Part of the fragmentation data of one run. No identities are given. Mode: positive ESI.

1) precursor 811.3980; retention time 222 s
696.3322:100 697.3323:100 583.2489:86 584.2543:61 429.1854:54 811.3881:26 651.3588:20 668.3382:17 486.2560:16 361.4291:16 793.4082:16 373.1548:15 229.1596:15 584.3414:14 178.0997:14 226.1216:14 481.9577:14 547.2471:13 555.2548:13 268.1708:12 325.1918:12 209.0958:12

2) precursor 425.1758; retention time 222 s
298.0949:100 332.1313:38 289.0947:34 310.1285:32 381.1808:24 115.1032:23 325.0178:20 275.0849:20 104.1095:20 290.0001:20 422.2198:20 290.0993:19 324.1465:19 283.1071:19 293.8186:18 289.6884:18 282.1806:17 300.0883:17 333.1226:17 368.1379:17 276.9166:16 327.1633:16

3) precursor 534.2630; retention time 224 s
202.0655:100 153.0027:20 156.0596:18 217.1507:18 127.0275:18 281.1421:17 361.1078:17 375.9961:17 455.2077:17 374.8778:16 391.9846:16 388.6778:16 211.0935:16 295.1712:16 469.1490:16 491.2165:15 378.8494:14 379.9038:14 173.0788:14 302.8903:14 419.1627:14 237.1646:14

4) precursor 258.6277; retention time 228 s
175.0743:100 139.0154:87 174.9506:86 228.9344:85 256.2638:78 154.0580:77 181.1256:77 165.0880:76 102.1049:72 145.0131:68 164.0489:68 256.1809:68 206.9387:67 111.0821:66 169.0804:66 209.1202:66 178.8362:63 185.0365:63 230.0835:63 153.0002:62 162.1376:62 173.0054:61

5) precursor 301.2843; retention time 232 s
210.2213:100 211.2239:12 262.9753:11 123.0751:10 166.1048:10 254.9434:9 125.0034:9 171.1102:9 142.9332:8 142.1602:8 154.1545:8 165.0241:8 200.0375:8 275.1452:8 109.0569:7 109.0714:7 142.0495:7 105.0703:7 190.8730:7 143.1641:6 185.0425:6 189.0709:6

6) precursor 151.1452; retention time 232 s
135.1048:100 136.1081:27 90.9770:13 96.0829:11 116.9318:11 120.0772:11 123.0132:11 132.0033:11 121.0893:9 107.0852:9 134.0974:9 118.9831:9 112.1145:9 109.0880:8 134.9417:8 91.0530:8 130.9969:8 110.9773:7 137.0467:6 113.1189:5 123.0971:3 148.1091:3

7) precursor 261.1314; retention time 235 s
128.0413:100 141.0472:58 127.0312:40 139.0336:25 185.0369:24 202.0652:20 124.1105:15 109.0963:14 164.0413:13 123.0773:13 156.0594:12 158.1033:12 172.1087:12 91.0549:12 159.0933:12 107.0502:11 135.0828:11 124.0795:11 197.0761:11 236.9042:11 220.2055:11 157.0441:11

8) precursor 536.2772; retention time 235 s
202.0653:100 185.0444:22 516.2579:21 141.0479:19 317.2143:16 118.0774:15 127.0272:13 177.0946:13 184.0556:13 156.0605:12 163.0334:12 139.0765:12 134.9995:12 173.0788:12 217.0832:12 110.0693:12 204.0595:12 281.0386:12 326.1779:12 113.9022:11 321.9825:11 191.1151:11

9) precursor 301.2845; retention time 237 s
224.2376:100 224.2761:11 235.8700:11 171.1207:11 201.0296:11 229.0762:11 154.0384:10 164.0260:10 177.1450:10 161.0953:10 257.1568:10 163.0259:9 98.0968:9 115.0500:9 156.1725:9 240.9062:8 170.9984:8 286.1631:8 227.0865:8 121.0566:8 164.1357:8 285.2683:8

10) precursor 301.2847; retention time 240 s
224.2367:100 225.2427:17 169.1039:14 159.0383:11 147.0310:10 193.0460:10 210.2173:10 102.0547:10 198.9667:10 295.9341:10 95.0849:9 101.9502:9 156.0880:9 158.1911:9 204.9397:9 142.0425:9 141.1426:9 97.0373:9 128.0345:9 191.1180:8 131.0585:8 148.0439:8

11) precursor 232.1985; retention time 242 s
209.1956:100 223.1935:59 210.1876:13 194.1926:12 208.2053:11 224.1998:7 232.2016:7 195.1808:6 206.1911:5 196.1698:5 226.1786:4 138.1290:4 201.1811:4 118.1107:4 163.0259:4 166.1558:4 147.1324:4 181.1460:4 96.0790:4 97.0844:4 127.0972:4 181.1835:4

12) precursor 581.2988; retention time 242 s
302.1502:100 159.0902:55 258.1624:42 241.1366:41 482.2484:33 303.1539:31 130.0625:30 479.2315:27 258.2048:23 483.2569:22 205.0942:21 561.2945:21 419.7306:20 340.6955:20 492.9386:19 420.2328:19 482.7397:19 112.0851:17 332.9305:17 296.1125:17 385.1745:17 464.7305:17

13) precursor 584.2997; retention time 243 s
302.1513:100 303.1542:24 418.2232:16 241.1318:16 420.2338:14 258.1527:14 132.0857:12 130.0660:11 584.3008:11 482.2585:10 302.2129:10 303.1954:10 488.2279:10 241.1597:9 413.7208:9 481.8928:9 193.1262:9 482.7495:8 485.2889:8 159.0888:8 304.1454:8 459.2679:8

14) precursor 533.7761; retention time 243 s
302.1519:100 202.0647:60 518.2619:52 303.1507:34 130.0669:24 159.0927:23 519.2726:20 329.6992:16 423.2269:15 383.2007:15 396.1211:15 532.2490:15 385.4401:14 128.9481:14 361.0967:14 406.1456:13 394.2498:13 205.0952:13 369.2025:13 164.1612:12 383.7228:12 139.0696:12

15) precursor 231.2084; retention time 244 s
231.2072:100 155.0642:25 222.1906:18 224.1976:17 209.1965:14 210.1836:11 142.0552:10 132.0285:8 140.9156:8 139.0109:8 190.0793:8 147.1227:7 134.1016:7 163.0284:7 175.0402:7 219.1732:7 152.9437:7 225.2010:7 162.0085:6 217.1918:6 109.0985:6 167.1504:6

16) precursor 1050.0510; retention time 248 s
129.0527:100 1006.8627:19 130.0510:17 1014.8860:16 1047.9427:15 494.0746:14 1028.1290:14 1006.6353:14 316.1845:13 534.2710:12 981.3620:12 233.8997:11 135.0065:10 1046.5767:10 809.8395:9 371.9820:8 1006.9574:7 130.1509:6 1017.5379:4

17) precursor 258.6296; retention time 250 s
127.0344:100 141.0473:55 95.0596:45 107.0524:45 125.0348:43 193.9902:41 219.0703:41 91.0683:41 181.0385:39 219.9696:39 128.0380:37 132.0950:37 238.8783:36 168.9126:35 200.9283:35 246.1239:35 180.1591:34 192.1761:34 194.8782:34 257.0964:34 155.0976:33 156.0607:33

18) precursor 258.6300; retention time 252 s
127.0333:100 202.0630:47 109.0881:41 129.0340:36 128.0443:35 139.0156:33 201.0551:33 98.1008:33 143.0285:31 163.1377:30 164.1638:29 145.0228:29 171.1182:29 178.1598:29 157.9708:27 185.0349:27 146.0769:26 151.0789:26 252.0001:26 252.9678:25 203.1771:25 179.1613:24

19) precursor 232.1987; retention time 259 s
209.1964:100 223.1943:66 196.1698:26 210.1842:17 194.1911:15 115.9568:13 174.1617:12 118.9982:12 200.1894:12 137.0606:11 224.2026:11 215.0791:11 166.1636:11 212.9422:11 125.1191:11 143.0569:11 163.0282:11 202.8904:11 155.0378:10 214.9799:10 209.9496:10 161.1356:10

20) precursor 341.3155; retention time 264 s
250.2514:100 251.2558:33 267.2791:27 95.0855:23 122.1121:16 160.9286:14 124.1137:13 130.0942:13 238.9395:13 156.0630:13 179.1212:13 297.1407:13 199.0227:12 331.2213:12 109.1026:12 190.1617:12 252.2560:11 199.0592:11 255.0802:11 256.2299:11 324.2798:10 163.9853:10

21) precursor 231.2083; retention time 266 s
231.2121:100 155.0645:39 224.1968:33 225.2048:27 206.9819:22 216.2017:22 182.1519:21 222.2079:21 123.0487:20 174.1383:20 217.1948:20 172.9374:19 112.0682:19 180.1723:18 211.1833:18 135.0413:18 190.9145:18 140.9204:18 142.0638:18 152.9462:17 215.0882:17 187.0269:17

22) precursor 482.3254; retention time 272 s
482.3277:100 280.9951:13 169.0907:13 297.0923:12 111.0423:12 246.8952:12 148.0049:12 235.1765:11 368.0462:11 215.9557:11 408.3138:10 294.1257:10 146.9801:10 291.2181:10 351.2915:10 435.2411:10 230.9564:10 367.2670:10 181.1350:9 262.8493:9 310.9193:9 330.1073:9

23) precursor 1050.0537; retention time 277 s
129.0520:100 127.1240:16 389.2509:16 635.0494:16 294.9354:16 749.8174:16 130.0546:15 725.8163:13 725.1301:12 1015.6405:12 384.8969:11 219.0906:9 602.3459:9 943.9871:9 849.8882:8 412.9235:8 759.7300:8 852.8788:7 993.0237:6 773.2401:5

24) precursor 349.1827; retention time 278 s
349.1833:100 179.0278:18 107.9664:16 145.0666:14 263.2046:14 273.9047:14 152.8885:13 320.1996:13 157.1015:13 317.2151:13 323.0513:13 107.0831:13 161.1306:13 192.1427:13 109.0964:12 130.0828:12 145.0971:12 280.1519:12 135.1129:12 151.0152:12 253.0721:12 310.2146:12

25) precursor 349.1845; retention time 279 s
349.1831:100 154.0334:16 114.1254:14 205.1476:14 214.9188:13 201.0409:13 215.0852:13 214.9918:13 241.0360:13 136.0746:12 203.9863:12 259.9408:12 101.9461:12 135.0065:12 288.0549:12 128.9842:11 233.1181:11 301.1818:11 261.1648:11 155.0032:11 212.1502:11 158.9629:10

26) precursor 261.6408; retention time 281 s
213.1342:100 216.1081:93 144.0013:83 113.9869:74 135.1222:74 174.9008:74 185.0805:74 162.1226:72 229.0221:71 227.1016:68 233.0909:65 167.9929:64 105.0688:63 186.1516:63 244.1265:63 253.1324:61 200.9281:59 204.1257:59 260.1175:59 144.1661:58

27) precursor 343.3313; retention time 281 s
252.2695:100 253.2708:21 184.2075:11 326.3220:9 290.1158:9 113.0585:8 131.0015:8 266.2876:7 161.0928:7 254.2787:7 149.0967:7 231.9286:7 156.1700:7 218.9788:7 137.0212:7 129.0521:6 272.0274:6 280.1054:6 137.0981:6 275.0193:6 138.0973:6 343.3275:6

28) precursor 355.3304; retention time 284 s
278.2830:100 279.2875:70 295.3076:32 124.1129:31 338.3047:27 212.2431:24 267.1748:21 184.9506:20 129.0513:19 199.1015:19 128.0593:19 178.0575:19 105.0663:19 254.1530:19 197.0567:18 339.3157:18 172.0175:17 133.1010:16 184.0693:15 295.1407:15 279.2235:14 288.9340:14

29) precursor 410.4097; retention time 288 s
266.2860:100 359.2457:19 410.4143:17 267.2890:14 281.1787:12 365.3520:12 199.0591:11 291.1164:11 383.1146:10 133.1054:10 295.9753:10 215.9558:10 297.3211:9 298.3321:9 317.2150:9 219.9870:9 268.3046:9 270.0711:9 358.9666:9 341.2170:9 119.0178:9 164.0464:9

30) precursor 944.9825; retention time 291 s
535.8271:100 520.9142:97 280.1987:89 107.9685:87 729.9294:87 201.1228:86 226.9546:83 136.0793:79 416.2384:79 175.9525:78 302.1186:76 829.6746:76 251.1888:75 781.0409:74 300.1949:67 228.1013:64 282.1843:64 498.2817:62 672.3331:61 695.0782:61 705.9500:60 705.8918:58

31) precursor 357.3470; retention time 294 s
266.2860:100 283.3051:19 267.2880:16 268.3081:15 247.9286:14 301.9146:13 153.1333:12 181.0523:12 124.0995:12 151.0080:12 189.9450:12 127.0344:11 238.9673:11 264.8896:11 122.1254:11 216.0847:11 276.9303:11 319.1927:11 125.0970:11 162.9218:11 184.0717:11 278.2798:11

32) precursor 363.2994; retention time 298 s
320.2590:100 302.2457:49 321.2585:32 178.1604:29 177.1450:26 264.1985:21 265.2167:17 274.2606:17 160.9968:16 356.0880:16 274.0925:16 275.2601:15 251.8957:15 278.2095:14 107.9705:13 164.1433:13 264.2074:13 307.2458:13 188.1171:13 154.9462:13 179.1604:12 277.1122:12

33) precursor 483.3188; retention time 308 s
483.3193:100 232.1367:25 282.1976:20 185.0723:18 454.2953:17 132.0811:16 112.1082:15 164.1356:14 300.9124:14 403.3347:14 163.1250:14 305.9878:14 439.3365:14 230.1829:13 337.1414:13 465.3052:13 142.0827:13 256.1875:13 294.2181:12 264.8959:12 227.0204:11 365.2268:11

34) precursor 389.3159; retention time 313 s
346.2741:100 328.2639:26 347.2758:24 290.2094:15 178.1588:13 389.3161:11 177.1509:9 387.2987:8 276.1970:8 372.2908:8 164.1441:6 218.1897:5 219.1925:5 291.2102:5 329.2625:5 121.0981:4 161.1205:4 373.2991:3 176.1389:3 122.0965:3 348.2834:3 134.0946:3

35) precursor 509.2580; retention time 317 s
251.1785:100 349.1434:21 252.1764:16 347.2653:10 145.1019:9 383.1263:9 253.1893:9 139.0155:9 184.0719:9 171.1077:9 119.0873:9 146.9814:8 314.0859:8 351.1638:8 179.9078:8 246.0455:8 249.1678:8 365.2836:8 225.2428:7 120.0907:7 235.1370:7 127.0275:7

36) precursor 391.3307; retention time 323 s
348.2878:100 178.1579:24 330.2739:24 292.2262:18 288.1634:10 320.2641:10 346.2578:10 175.1431:10 349.2943:10 350.3024:9 389.3161:9 173.0947:9 336.2710:8 318.2779:8 149.0243:8 171.1131:8 94.0649:8 179.1616:8 181.1702:8 275.0591:7 350.2763:7 146.0944:7

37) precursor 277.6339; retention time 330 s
184.0741:100 124.9998:53 99.9879:44 131.0016:40 240.0997:34 237.1160:28 216.9827:28 221.9695:28 150.0314:27 269.1174:26 276.1097:26 240.0301:25 158.9640:25 93.0024:24 165.0499:23 221.0957:23 151.0643:22 163.0312:22 210.0916:22 126.0002:22 235.0214:22 240.9220:22

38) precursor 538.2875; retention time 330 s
146.9815:100 333.2440:52 475.2482:43 479.2185:43 356.2338:25 334.2386:22 111.0845:17 119.0861:16 466.7237:16 185.1375:16 433.4834:16 495.2482:13 117.0677:13 386.4765:12 481.2104:12 409.2079:11 489.4897:11 399.2449:11 443.2293:11 181.0872:11 143.0858:11 200.9509:11

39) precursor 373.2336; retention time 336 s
268.2625:100 269.2656:32 326.1710:24 176.0226:24 210.9635:19 191.0244:19 270.2659:18 95.0867:18 171.9940:18 173.1208:17 176.9121:17 200.1474:17 305.1287:17 285.0869:17 322.1507:17 157.0816:16 185.0453:16 325.1869:16 189.1668:16 253.9595:15 195.9520:15 220.9002:15

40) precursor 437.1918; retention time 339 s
437.1954:100 303.1175:9 207.1105:7 192.9507:7 212.1385:6 214.9916:6 308.0414:6 209.1000:6 272.0040:6 213.0729:5 233.1245:5 422.2263:5 242.1246:5 342.9063:5 293.1742:4 350.0261:4 435.2327:4 194.0868:4 435.2659:4 304.1209:4 154.1297:4 188.9175:4

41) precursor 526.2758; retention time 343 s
309.2412:100 173.0220:100 283.2286:97 341.2699:92 235.2053:81 310.2475:73 155.0686:71 129.0522:65 168.0780:62 249.2176:57 95.0839:56 239.2361:49 183.1019:46 217.1949:45 184.0715:43 211.2128:41 104.1066:40 137.1352:37 284.2313:35 98.9846:35 121.1025:35 123.0792:33

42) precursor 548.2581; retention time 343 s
207.9975:100 461.2256:51 341.2657:29 309.2414:27 120.9656:22 303.1015:20 123.0808:20 489.3026:20 161.1357:19 107.0893:18 163.9819:18 324.8923:18 369.2347:18 443.2955:18 284.2284:17 364.2420:17 90.9770:16 209.0051:16 288.9099:16 483.1907:16 155.0712:16 318.8831:15

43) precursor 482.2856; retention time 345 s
309.2398:100 184.0741:75 283.2258:57 249.2224:48 235.2036:44 217.1939:42 341.2646:36 173.0168:30 239.2356:30 123.0782:27 147.1167:26 123.1172:25 109.1028:22 159.0648:21 161.1421:21 143.0694:20 183.1033:20 109.0660:17 95.0856:17 137.0955:17 218.2008:16 342.2805:16

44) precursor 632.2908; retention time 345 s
505.2367:100 564.3055:59 565.3083:34 564.3687:26 506.2367:25 146.9816:23 382.2430:19 381.2435:16 226.9455:16 507.2399:15 310.2637:15 409.0704:15 104.1076:14 99.0789:14 97.0627:13 364.0219:13 477.1857:13 524.2375:13 397.0760:13 506.0637:13 389.2313:12 424.8864:12

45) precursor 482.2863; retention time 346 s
184.0733:100 309.2403:50 283.2267:46 169.0892:29 217.1943:29 143.0676:28 235.2065:26 183.1038:23 95.0847:22 105.0723:21 249.2216:20 135.1171:18 239.2416:17 341.2678:16 207.2041:16 253.2192:15 310.2461:14 250.2509:14 159.0668:13 123.1161:12 168.0770:11 125.0025:11

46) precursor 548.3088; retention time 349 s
461.2254:100 176.9925:39 462.2324:35 184.0716:23 381.2618:22 443.2205:21 548.3087:20 363.2578:17 207.9973:16 146.9826:14 489.2402:11 199.0394:10 471.2181:10 186.0770:10 479.2153:9 282.0938:9 337.3824:9 194.9987:8 487.2479:8 491.2560:8 151.0763:8 178.9534:8

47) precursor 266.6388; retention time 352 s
184.0729:100 104.1072:81 112.9896:42 154.9418:39 167.0517:34 162.9467:30 228.9799:26 180.9558:23 102.9239:21 192.9599:21 240.8074:18 136.9297:17 210.9672:16 158.0408:15 107.0976:15 203.9664:15 181.0240:15 111.1179:14 150.0214:14 160.0160:14 231.1048:14 198.9590:14

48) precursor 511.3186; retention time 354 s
511.3152:100 104.1079:66 184.0733:54 280.1718:38 109.1013:24 224.1108:24 284.1636:18 454.2438:15 124.9990:15 146.9921:11 185.0829:11 298.2115:11 240.1037:11 113.0646:11 380.2176:10 224.1416:10 359.2716:10 441.2381:10 314.0040:10 123.1191:10 198.0914:10 460.1716:10

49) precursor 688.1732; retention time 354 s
155.0079:100 503.1626:63 184.0703:61 175.1486:60 199.1476:52 129.0699:47 686.2321:40 104.1066:38 484.2328:37 296.1119:37 105.0742:36 388.9677:33 389.2464:33 228.1941:31 255.2066:31 572.9378:31 309.0163:30 474.2117:30 230.9683:30 189.1555:29 193.0816:29 147.0862:29

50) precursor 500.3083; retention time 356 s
443.2538:100 104.1065:44 444.2563:35 146.9810:12 441.2373:12 313.2701:8 184.0710:8 442.2424:8 467.1956:6 415.2355:6 217.0625:6 399.2306:6 158.9638:6 319.2562:6 330.2895:6 349.2185:6 171.0060:6 176.9958:5 343.1901:5 198.0410:5 221.0123:5 289.8611:5

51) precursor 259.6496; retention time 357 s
184.0758:100 112.9907:97 104.1066:96 162.9469:64 192.9549:49 180.9583:46 124.9970:44 136.9325:40 198.9679:39 154.9420:36 208.0039:28 105.1084:27 131.0001:26 236.9772:21 181.0973:21 228.9812:20 210.9680:18 149.0065:18 199.9669:17 136.1278:17 166.0635:17 118.9188:17

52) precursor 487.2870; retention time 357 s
487.2871:100 104.1081:11 134.1060:9 184.9313:8 182.0602:8 484.2158:8 385.1464:8 328.9330:7 144.0918:7 279.2661:7 260.1812:7 209.0970:7 290.8988:7 150.0677:7 161.1355:6 315.9824:6 134.9971:6 353.1642:6 431.2310:6 333.1514:6 185.0477:6 431.2624:6

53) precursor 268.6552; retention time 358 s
192.9554:100 154.9419:65 136.9307:47 228.9777:34 105.0661:32 162.9469:31 109.1004:26 210.9949:24 183.8341:20 240.0274:20 210.9698:20 209.0481:20 172.9543:19 175.0373:19 139.0130:18 191.9329:18 221.0359:17 198.9775:17 244.9476:17 133.0938:17 208.0049:17 103.0723:16

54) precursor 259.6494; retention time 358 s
184.0714:100 104.1071:92 210.9672:74 112.9909:72 162.9494:60 228.9763:54 180.9574:52 136.9331:51 145.9947:48 236.9881:48 233.9783:42 192.9584:41 202.9547:39 248.0219:38 118.9199:37 126.0020:35 98.9837:34 131.0012:34 239.1082:34 166.0557:34 158.1030:33 226.0225:33

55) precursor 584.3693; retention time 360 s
104.1061:100 584.3680:69 184.0731:65 160.9979:39 507.2567:18 485.2083:17 537.2220:14 246.0516:14 567.3687:13 223.0407:13 523.2274:12 271.0988:12 566.3383:12 275.0651:11 264.2644:11 383.2599:11 525.0916:10 199.1068:10 362.2808:10 185.1425:10 508.2773:10 160.1191:10

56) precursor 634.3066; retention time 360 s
507.2500:100 566.3207:60 383.2541:42 146.9796:33 508.2473:26 509.2443:24 263.1721:16 240.0974:16 632.3005:16 615.2598:15 210.0075:14 506.1886:13 253.1099:13 564.3058:13 505.2257:13 233.1361:12 473.2763:12 509.1751:12 239.9864:12 548.1646:12 109.1025:12 567.3431:12

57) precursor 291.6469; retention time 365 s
184.0736:100 104.1072:59 112.9912:42 210.9668:33 119.0867:22 180.9573:22 162.9454:21 192.9565:21 240.0989:21 224.1051:19 124.9993:19 240.0347:18 133.1029:17 130.0259:14 158.0391:14 154.9398:13 95.0842:13 118.9180:13 236.9798:13 263.0950:12 198.9682:12 181.0264:11

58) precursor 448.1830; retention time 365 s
448.1834:100 430.1751:11 204.9682:6 290.0314:6 431.1731:5 303.0360:4 210.0453:4 322.0685:4 341.0874:3 286.0421:3 146.9417:3 380.1213:3 358.0923:3 272.0255:3 222.9910:3 330.0692:3 334.0899:3 352.1035:3 208.9593:3 269.1596:3 340.0947:3 407.2212:3

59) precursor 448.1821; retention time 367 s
448.1840:100 430.1747:12 290.0580:7 137.1283:6 402.1418:6 278.0447:6 338.1763:6 403.1629:6 104.1096:6 267.0771:6 284.0494:6 433.1431:5 237.9960:5 250.9175:5 294.2864:5 329.1850:5 344.1201:5 431.1614:5 149.0334:5 238.1588:5 299.1061:5 386.2061:5

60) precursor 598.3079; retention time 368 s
471.2492:100 530.3215:42 104.1062:25 537.2705:25 472.2554:20 146.9819:15 596.3271:15 532.3287:12 262.0819:11 157.0914:11 539.2601:11 391.2857:10 538.2604:10 413.2632:10 473.2607:10 136.0884:9 414.2767:9 392.2838:9 230.9291:8 283.0216:8 378.6748:8 275.2103:8

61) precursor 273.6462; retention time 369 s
184.0748:100 208.0028:82 226.0137:74 136.9333:71 112.9928:64 210.9652:62 124.9997:59 180.9547:57 154.9391:55 181.0197:52 158.0406:45 139.0364:45 198.9685:44 150.0456:39 121.1024:37 131.0010:37 78.9184:36 104.1080:34 190.9474:34 190.9684:33 231.1240:33 243.9674:33

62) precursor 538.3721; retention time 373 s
104.1082:100 538.3735:94 184.0740:86 502.2984:26 502.2870:25 536.3268:25 284.0591:25 222.9931:24 373.6608:21 132.1061:20 286.8129:19 185.0802:19 432.1946:19 518.3593:19 532.1105:19 262.0593:18 178.1103:17 240.9997:17 243.0017:17 480.1897:17 247.0922:16 291.2452:16

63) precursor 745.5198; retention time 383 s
504.3405:100 505.3447:53 506.3504:20 104.1079:18 482.3672:14 158.9677:10 569.4279:10 289.0451:9 743.2967:9 573.3192:9 661.6260:9 647.3043:9 742.5161:9 446.2122:8 363.9152:8 644.2950:8 565.9285:8 705.1824:8 743.5300:8 512.3549:8 451.1655:8 615.3041:8

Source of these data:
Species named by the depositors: Scleractinia
Mass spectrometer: maXis
Preparation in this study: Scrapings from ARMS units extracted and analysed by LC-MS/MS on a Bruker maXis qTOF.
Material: ARMS unit scrapings
Method: maXis qTOF LC-MS
Setting: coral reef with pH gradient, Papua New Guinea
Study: Papua New Guinea pH gradient ARMS
